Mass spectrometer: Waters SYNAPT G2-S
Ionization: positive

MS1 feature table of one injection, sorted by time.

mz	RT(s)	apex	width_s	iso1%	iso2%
127.074	638	1.5e2	22	-	-
166.085	638	1.4e2	8	-	-
143.030	639	1.6e2	10	-	-
835.230	640	2.2e2	29	-	-
810.373	640	2.1e2	22	-	-
226.177	641	2.4e2	9	-	-
693.180	642	1.8e2	14	-	-
355.068	642	1.5e2	17	-	-
832.229	643	3.9e2	14	-	-
237.152	643	3.1e2	21	-	-
184.060	643	1.8e2	10	-	-
318.918	643	1.6e2	9	-	-
129.102	644	2.4e2	23	-	-
228.090	644	2.2e2	16	-	-
573.199	644	2.1e2	9	-	-
172.097	644	1.9e2	9	-	-
710.205	645	2.8e2	18	-	-
761.214	645	2.4e2	24	-	-
363.164	647	1.4e2	20	-	-
242.103	647	1.4e2	5	-	-
815.329	648	2.4e2	12	-	-
242.282	648	1.6e2	8	-	-
760.219	649	4.8e2	38	-	-
306.303	649	2.9e2	8	-	-
181.170	649	2.0e2	12	-	-
209.154	649	1.9e2	17	-	-
340.901	649	1.8e2	8	-	-
388.392	649	1.6e2	12	-	-
255.133	650	4.4e2	5	-	-
745.268	650	2.3e2	10	-	-
275.104	650	1.8e2	6	-	-
180.903	650	1.7e2	39	-	-
152.056	650	1.4e2	24	-	-
376.356	651	2.6e2	25	-	-
362.882	651	2.3e2	6	-	-
402.122	651	2.0e2	27	-	-
611.179	651	1.6e2	43	-	-
665.577	651	1.6e2	9	-	-
125.071	652	2.1e2	10	-	-
317.081	652	2.0e2	28	-	-
